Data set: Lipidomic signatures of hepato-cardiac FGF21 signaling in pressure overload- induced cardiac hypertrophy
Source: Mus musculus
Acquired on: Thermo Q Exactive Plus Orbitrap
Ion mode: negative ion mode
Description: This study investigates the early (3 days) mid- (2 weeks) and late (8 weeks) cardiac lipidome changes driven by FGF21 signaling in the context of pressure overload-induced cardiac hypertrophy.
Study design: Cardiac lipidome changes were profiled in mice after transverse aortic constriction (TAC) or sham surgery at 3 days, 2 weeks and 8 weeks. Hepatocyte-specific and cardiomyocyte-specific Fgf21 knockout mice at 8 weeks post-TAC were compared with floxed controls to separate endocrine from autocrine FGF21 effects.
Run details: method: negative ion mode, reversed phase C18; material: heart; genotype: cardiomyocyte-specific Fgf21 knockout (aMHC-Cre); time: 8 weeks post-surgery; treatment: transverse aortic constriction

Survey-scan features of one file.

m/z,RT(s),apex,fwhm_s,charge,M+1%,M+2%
291.0075,1112,1.3e5,161,-,-,-
241.0104,1112,1.2e5,46,-,-,-
174.0761,1112,6.0e4,36,-,-,-
367.0205,1112,6.3e4,71,-,-,-
276.9916,1112,5.8e4,31,-,-,-
327.1917,1113,1.0e5,28,-,-,-
563.0163,1113,6.0e4,34,-,-,-
673.0516,1114,6.2e4,30,-,-,-
673.3588,1116,7.9e4,41,-,-,-
308.9983,1116,6.5e4,21,-,-,-
315.0280,1116,6.1e4,11,-,-,-
605.0636,1116,6.0e4,11,-,-,-
747.6096,1116,1.4e5,70,-,-,-
266.1515,1116,1.2e5,34,-,-,-
557.0256,1116,6.0e4,48,-,-,-
218.9881,1118,1.3e5,250,-,-,-
475.0222,1118,6.2e4,38,-,-,-
395.0155,1118,6.0e4,50,-,-,-
341.2072,1119,7.1e4,26,-,-,-
295.1377,1120,6.3e4,46,-,-,-
264.9909,1120,6.6e4,127,-,-,-
230.9880,1120,5.9e4,4,-,-,-
298.1567,1121,3.7e5,93,-,-,-
615.0466,1121,7.0e4,155,-,-,-
599.0351,1121,6.1e4,37,-,-,-
569.0449,1121,5.8e4,9,-,-,-
309.1748,1121,2.7e5,68,-,-,-
218.8773,1121,6.8e4,30,-,-,-
298.1500,1121,6.2e4,16,-,-,-
299.1491,1122,1.2e5,39,-,-,-
181.0530,1122,8.3e4,82,-,-,-
451.0393,1122,7.5e4,239,-,-,-
309.1690,1122,5.9e4,9,-,-,-
764.6078,1123,1.2e5,44,-,-,-
269.0026,1123,7.8e4,21,-,-,-
182.9865,1123,6.9e4,48,-,-,-
718.5755,1123,6.6e4,36,-,-,-
230.9873,1123,6.4e4,5,-,-,-
353.0048,1123,6.0e4,113,-,-,-
397.2271,1124,1.2e5,42,-,-,-
743.6363,1124,1.1e5,49,-,-,-
312.1677,1124,1.0e5,54,-,-,-
159.0844,1124,1.0e5,52,-,-,-
401.0427,1124,6.3e4,43,-,-,-
183.0089,1124,7.7e4,13,-,-,-
1025.7978,1124,6.6e4,36,-,-,-
429.0371,1124,6.3e4,65,-,-,-
453.0186,1124,6.1e4,45,-,-,-
294.1831,1124,6.0e4,25,-,-,-
230.9882,1125,7.4e4,6,-,-,-
251.0113,1125,5.8e4,22,-,-,-
353.2162,1126,1.2e5,36,-,-,-
367.2319,1126,8.1e4,33,-,-,-
411.0947,1126,6.8e4,81,-,-,-
176.8584,1126,2.4e5,13,-,-,-
337.2064,1126,1.6e5,46,-,-,-
307.1955,1126,7.1e4,51,-,-,-
313.1761,1126,6.4e4,19,-,-,-
659.3433,1127,8.5e4,51,-,-,-
293.1798,1129,3.0e5,83,-,-,-
279.1638,1129,2.8e5,83,-,-,-
307.0026,1129,8.1e4,31,-,-,-
1011.7824,1129,7.3e4,31,1,60,-
427.0212,1129,6.8e4,17,-,-,-
297.1468,1129,3.2e5,55,-,-,-
742.6327,1129,2.4e5,75,-,-,-
746.6078,1129,2.4e5,67,-,-,-
725.6425,1129,1.7e5,35,-,-,-
381.2324,1129,1.1e5,64,-,-,-
1044.8581,1129,9.3e4,66,1,72,-
501.0364,1129,8.1e4,56,-,-,-
323.1692,1129,7.5e4,48,-,-,-
183.0091,1129,6.9e4,7,-,-,-
645.3277,1129,6.2e4,45,-,-,-
353.2010,1130,2.5e5,65,-,-,-
207.0114,1130,2.2e5,82,-,-,-
155.0008,1130,6.8e4,5,-,-,-
254.0058,1130,6.7e4,160,-,-,-
729.6164,1131,3.1e5,25,-,-,-
326.1843,1131,1.4e5,81,-,-,-
609.5583,1131,8.7e4,27,-,-,-
425.2587,1131,6.6e4,28,-,-,-
675.0474,1131,5.8e4,19,-,-,-
341.1963,1131,1.3e5,64,-,-,-
597.0560,1131,7.2e4,67,-,-,-
449.0236,1131,6.8e4,5,-,-,-
335.0142,1132,6.4e4,22,-,-,-
1027.8678,1132,7.0e4,37,-,-,-
485.0248,1132,6.8e4,180,-,-,-
467.0340,1132,6.0e4,92,-,-,-
275.1406,1132,5.9e4,28,-,-,-
730.6202,1133,1.4e5,24,-,-,-
581.5273,1134,9.5e4,22,-,-,-
274.9961,1134,5.9e4,18,-,-,-
1028.8696,1134,6.0e4,13,-,-,-
299.0141,1134,5.9e4,8,-,-,-
569.0244,1134,5.8e4,37,-,-,-
627.0292,1135,6.0e4,70,-,-,-
221.0927,1136,8.2e4,14,-,-,-
655.0610,1136,6.8e4,30,-,-,-
205.0975,1136,6.6e4,32,-,-,-
517.0316,1136,6.2e4,15,-,-,-
653.0452,1136,6.1e4,37,-,-,-
635.0542,1136,5.8e4,41,-,-,-
259.0011,1137,1.2e5,52,-,-,-
395.0354,1137,9.7e4,11,-,-,-
495.0290,1137,9.4e4,12,-,-,-
527.0352,1137,8.3e4,36,-,-,-
230.9882,1137,7.8e4,11,-,-,-
473.2831,1137,7.8e4,52,-,-,-
513.0192,1137,7.2e4,156,-,-,-
427.0416,1137,7.1e4,7,-,-,-
591.0479,1137,6.9e4,114,-,-,-
153.0658,1137,6.8e4,14,-,-,-
417.0010,1137,6.7e4,11,-,-,-
377.0085,1137,6.7e4,5,-,-,-
271.0213,1137,6.6e4,14,-,-,-
367.0208,1137,6.3e4,11,-,-,-
491.0540,1137,6.2e4,31,-,-,-
169.0071,1137,6.1e4,20,-,-,-
193.0974,1137,6.1e4,23,-,-,-
247.1088,1138,1.4e5,17,-,-,-
186.9979,1138,1.3e5,102,-,-,-
399.0104,1138,1.0e5,12,-,-,-
415.0217,1138,8.8e4,55,-,-,-
431.0167,1138,8.3e4,10,-,-,-
507.0287,1138,8.2e4,10,-,-,-
174.9978,1138,7.8e4,11,-,-,-
475.0222,1138,7.5e4,5,-,-,-
459.0480,1138,7.1e4,9,-,-,-
301.0120,1138,6.9e4,41,-,-,-
491.0173,1138,6.4e4,9,-,-,-
639.0293,1138,6.3e4,9,-,-,-
459.0116,1138,6.3e4,6,-,-,-
393.0203,1138,6.2e4,18,-,-,-
219.1134,1138,1.9e5,95,-,-,-
381.0200,1138,1.6e5,5,-,-,-
286.1413,1138,1.4e5,8,-,-,-
331.0231,1138,1.4e5,5,-,-,-
176.9972,1138,1.2e5,6,-,-,-
212.9974,1138,1.1e5,18,-,-,-
226.9944,1138,1.0e5,17,-,-,-
445.0324,1138,9.8e4,10,-,-,-
367.0041,1138,9.3e4,10,-,-,-
207.1132,1138,8.7e4,15,-,-,-
245.0044,1138,8.5e4,22,-,-,-
343.0226,1138,7.8e4,7,-,-,-
223.0195,1138,7.6e4,14,-,-,-
545.0258,1138,7.4e4,217,-,-,-
541.0509,1138,6.7e4,86,-,-,-
377.0453,1138,6.0e4,12,-,-,-
267.0101,1139,1.9e5,5,-,-,-
235.0033,1139,1.8e5,4,-,-,-
349.0137,1139,1.8e5,7,-,-,-
285.0007,1139,1.7e5,4,-,-,-
317.0071,1139,1.6e5,5,-,-,-
299.0164,1139,1.5e5,6,-,-,-
169.8750,1139,1.3e5,3,-,-,-
200.1033,1139,1.3e5,10,-,-,-
252.9942,1139,1.3e5,3,-,-,-
201.0873,1139,1.2e5,8,-,-,-
363.0297,1139,1.2e5,6,-,-,-
209.0036,1139,1.1e5,11,-,-,-
413.0262,1139,1.1e5,9,-,-,-
229.1191,1139,1.1e5,12,-,-,-
463.0230,1139,1.0e5,12,-,-,-
249.0192,1139,1.0e5,4,-,-,-
154.9914,1139,9.4e4,9,-,-,-
162.9977,1139,9.3e4,14,-,-,-
281.0257,1139,9.0e4,6,-,-,-
194.9879,1139,9.0e4,13,-,-,-
170.0812,1139,8.3e4,6,-,-,-
477.0383,1139,8.3e4,11,-,-,-
289.0120,1139,8.2e4,42,-,-,-
231.0048,1139,8.2e4,6,-,-,-
180.9907,1139,8.2e4,8,-,-,-
257.0053,1139,8.2e4,156,-,-,-
237.0913,1139,8.1e4,3,-,-,-
509.0445,1139,7.8e4,11,-,-,-
216.0872,1139,7.7e4,8,-,-,-
207.0044,1139,7.3e4,271,-,-,-
171.0065,1139,7.0e4,17,-,-,-
313.0323,1139,6.7e4,4,-,-,-
481.0132,1139,6.7e4,78,-,-,-
195.0067,1139,6.3e4,16,-,-,-
253.0105,1139,6.3e4,13,-,-,-
409.0148,1139,6.3e4,5,-,-,-
201.1237,1139,6.2e4,6,-,-,-
165.0658,1139,6.1e4,40,-,-,-
207.0078,1139,6.1e4,8,-,-,-
595.0231,1139,6.1e4,30,-,-,-
170.8322,1140,2.9e5,2,-,-,-
184.0970,1140,2.5e5,10,-,-,-
197.8514,1140,2.4e5,3,-,-,-
190.0865,1140,2.3e5,7,-,-,-
174.0762,1140,2.1e5,8,-,-,-
167.8765,1140,2.1e5,3,-,-,-
258.1098,1140,2.0e5,6,-,-,-
195.8544,1140,1.9e5,3,-,-,-
158.9107,1140,1.8e5,4,-,-,-
